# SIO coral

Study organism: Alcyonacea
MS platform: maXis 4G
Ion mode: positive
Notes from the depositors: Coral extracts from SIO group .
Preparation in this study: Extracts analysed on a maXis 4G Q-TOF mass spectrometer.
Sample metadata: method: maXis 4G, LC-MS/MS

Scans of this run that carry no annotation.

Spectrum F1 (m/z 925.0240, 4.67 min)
677.9778 (5), 678.0461 (4), 789.9965 (11), 921.8900 (5), 922.0092 (100), 923.0102 (34)

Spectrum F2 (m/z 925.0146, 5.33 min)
677.9794 (4), 789.9896 (11), 922.0089 (100), 923.0182 (40)

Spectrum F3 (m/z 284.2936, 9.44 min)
163.1581 (7), 167.3358 (6), 266.2812 (7), 284.2933 (100)

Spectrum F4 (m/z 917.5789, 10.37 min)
147.1104 (51), 639.2961 (39), 677.9876 (44), 785.4616 (50), 789.9910 (100), 883.5436 (76), 915.5543 (34), 917.5865 (61)

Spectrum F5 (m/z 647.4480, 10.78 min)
139.0755 (12), 167.0698 (13), 182.0902 (6), 183.0684 (7), 185.0808 (5), 193.0423 (8), 195.0618 (13), 209.0699 (5), 213.0735 (18), 215.0797 (7), 365.1956 (8), 405.1892 (8), 423.1945 (20), 425.2087 (6), 456.3287 (5), 535.3193 (31), 536.3290 (8), 537.3428 (13), 538.3326 (10), 589.4478 (6), 647.4491 (100)

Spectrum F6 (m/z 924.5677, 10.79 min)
103.0715 (8), 355.0751 (11), 537.2252 (15), 538.2369 (8), 539.2278 (6), 565.9662 (5), 613.2473 (18), 645.2797 (10), 646.2765 (12), 663.2912 (11), 677.9686 (13), 790.0123 (13), 795.0396 (7), 920.5739 (5), 922.0074 (100), 923.0184 (34), 924.5569 (13)

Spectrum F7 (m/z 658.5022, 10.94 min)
121.9343 (8), 123.0451 (9), 131.0362 (8), 133.0649 (22), 135.0823 (7), 151.0751 (15), 161.0598 (19), 162.0630 (11), 179.0689 (34), 180.0761 (9), 189.0531 (16), 197.0804 (28), 207.0652 (40), 208.0690 (9), 225.0749 (100), 226.0812 (13), 243.0860 (11), 355.2093 (23), 356.2158 (9), 377.2002 (9), 433.2301 (9), 434.2444 (11), 437.2217 (19), 467.3340 (23), 468.3394 (16), 489.3133 (24), 544.3676 (15), 545.3711 (8), 546.3663 (11), 547.3830 (14), 549.2749 (11), 549.3398 (25), 601.4435 (27), 602.4481 (8), 656.4926 (17), 658.5012 (61)

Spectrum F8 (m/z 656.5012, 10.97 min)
133.0663 (14), 151.0745 (11), 161.0596 (33), 163.0756 (8), 163.1186 (6), 179.0684 (19), 180.0658 (7), 189.0517 (12), 189.1100 (6), 190.0574 (6), 192.1359 (8), 207.0621 (30), 208.0614 (9), 225.0749 (100), 226.0804 (15), 243.0531 (8), 243.0846 (28), 258.1125 (10), 264.1227 (10), 265.1292 (8), 282.1354 (18), 293.1677 (6), 355.2106 (29), 356.2166 (8), 394.2570 (12), 432.2328 (10), 433.2338 (7), 434.2459 (8), 467.3353 (38), 468.3390 (8), 489.3244 (7), 544.3635 (12), 546.3753 (24), 547.3787 (15), 579.4586 (12), 601.4412 (7)

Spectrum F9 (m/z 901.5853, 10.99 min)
115.0715 (8), 203.1233 (18), 204.1149 (7), 233.1752 (16), 417.2108 (8), 515.2573 (14), 531.2389 (41), 532.2394 (22), 541.2203 (10), 549.2392 (10), 559.2313 (29), 560.2308 (28), 561.2377 (12), 563.2634 (48), 563.3473 (7), 564.2662 (29), 565.2386 (9), 575.2715 (9), 583.4166 (10), 590.2427 (10), 591.1833 (13), 591.2582 (100), 592.1991 (11), 592.2628 (47), 593.2711 (10), 603.4250 (7), 622.2777 (20), 623.2859 (40), 624.2836 (22), 625.2855 (7), 627.3513 (8), 870.5588 (8), 898.6483 (10), 899.1113 (16), 899.6182 (18), 901.5881 (84)

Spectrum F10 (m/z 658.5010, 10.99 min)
117.0608 (5), 133.0597 (5), 147.0379 (6), 151.0739 (14), 161.0590 (11), 179.0688 (16), 189.0498 (7), 197.0841 (8), 207.0647 (38), 225.0757 (100), 226.0779 (14), 227.0874 (9), 243.0874 (11), 265.1265 (5), 322.1220 (7), 355.2115 (11), 356.2129 (8), 377.1897 (10), 378.1824 (5), 416.2394 (8), 434.2502 (9), 435.2547 (5), 467.2716 (6), 467.3333 (15), 468.3363 (12), 469.1140 (7), 469.3472 (6), 489.3193 (11), 546.3795 (34), 547.3775 (10), 548.3698 (7), 549.3367 (23), 579.4545 (10), 601.4401 (15), 656.4899 (12), 658.4997 (95)

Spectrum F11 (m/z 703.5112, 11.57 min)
181.0487 (14), 253.0706 (10), 286.1400 (5), 367.1397 (4), 461.2455 (8), 479.1920 (6), 479.2639 (23), 479.3220 (5), 480.2683 (8), 591.2784 (5), 591.3842 (56), 592.3141 (5), 592.3912 (24), 593.3870 (7), 703.5130 (100)

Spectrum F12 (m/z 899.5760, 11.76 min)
452.8379 (7), 465.2397 (7), 503.2474 (38), 504.2512 (8), 506.6644 (8), 520.2524 (14), 521.2561 (26), 531.2379 (8), 532.2615 (7), 533.2636 (7), 537.2500 (46), 538.2571 (88), 539.2206 (10), 539.2574 (19), 559.2311 (11), 563.2266 (8), 563.2626 (27), 564.2650 (11), 565.2433 (92), 566.2503 (24), 579.2563 (10), 581.2759 (22), 582.2847 (10), 591.2638 (23), 592.2740 (13), 606.2428 (18), 607.2583 (47), 608.2661 (8), 623.2969 (9), 624.2606 (14), 625.2661 (100), 626.2762 (22), 680.9180 (8), 885.5518 (19), 886.5590 (9), 899.5662 (11)

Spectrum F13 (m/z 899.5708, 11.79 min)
135.0429 (10), 145.0814 (9), 390.7886 (10), 493.2506 (12), 503.2368 (30), 504.2563 (16), 508.2520 (12), 521.2544 (21), 531.2429 (8), 536.2446 (8), 537.2482 (28), 537.5393 (9), 538.2557 (100), 539.2526 (16), 547.2273 (13), 549.2441 (11), 559.2369 (8), 563.2678 (13), 564.2589 (12), 565.2435 (72), 566.2513 (24), 581.2765 (21), 591.2593 (10), 592.2666 (14), 606.2432 (35), 607.1943 (8), 607.2485 (31), 624.2687 (18), 625.2626 (70), 626.2717 (15), 799.5502 (12), 800.5451 (8), 816.5413 (8), 837.6024 (9), 885.5536 (10), 899.5697 (17)

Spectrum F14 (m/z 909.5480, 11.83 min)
469.2273 (4), 511.2453 (7), 512.2596 (8), 537.2247 (42), 538.2261 (26), 539.2283 (5), 539.2574 (4), 540.2604 (5), 541.2626 (5), 555.2320 (33), 556.2341 (11), 557.2374 (4), 568.2485 (7), 569.2468 (4), 570.2590 (6), 572.2240 (9), 579.2593 (4), 581.2164 (26), 582.2217 (7), 587.2623 (27), 588.2661 (12), 589.2620 (6), 599.3145 (7), 605.2721 (7), 613.2401 (21), 614.2349 (12), 626.2589 (6), 631.2493 (88), 632.1752 (5), 632.2598 (21), 633.2614 (9), 905.5786 (13), 906.5728 (14), 909.5479 (100)

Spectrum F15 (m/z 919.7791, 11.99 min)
477.3796 (14), 480.3593 (9), 491.3540 (14), 503.3661 (13), 506.3945 (8), 507.3917 (17), 518.3528 (21), 519.3527 (9), 519.4001 (11), 535.3922 (17), 536.3698 (14), 537.3789 (8), 549.3723 (12), 551.3970 (100), 552.3221 (12), 552.4025 (69), 553.4083 (27), 554.4072 (11), 563.3964 (15), 578.4291 (29), 579.4268 (12), 604.4152 (17), 605.4184 (14), 607.4006 (15), 608.4083 (9), 609.4106 (8), 622.4335 (11), 623.4288 (11), 639.4334 (14), 640.4357 (13), 651.4320 (9), 652.4400 (10), 830.7609 (18), 831.7764 (10), 917.7966 (51), 919.7831 (67)

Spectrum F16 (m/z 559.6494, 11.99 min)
203.1733 (8), 515.4490 (4), 559.6494 (100)

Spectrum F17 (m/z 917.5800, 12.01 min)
506.2651 (4), 535.2394 (6), 551.1537 (4), 551.2651 (100), 552.2709 (67), 553.2764 (13), 563.2614 (5), 578.2880 (4), 579.2609 (8), 607.2579 (5), 608.2631 (5), 639.2800 (21), 640.2866 (8), 641.2781 (6), 830.5668 (15), 831.5753 (9), 885.5607 (6), 917.5767 (57)

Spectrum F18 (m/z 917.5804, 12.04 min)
551.2666 (100), 552.2712 (66), 553.2751 (19), 563.2632 (5), 579.2608 (8), 607.2553 (8), 639.2827 (21), 640.2825 (13), 830.5734 (10), 831.5750 (5), 917.5791 (48)
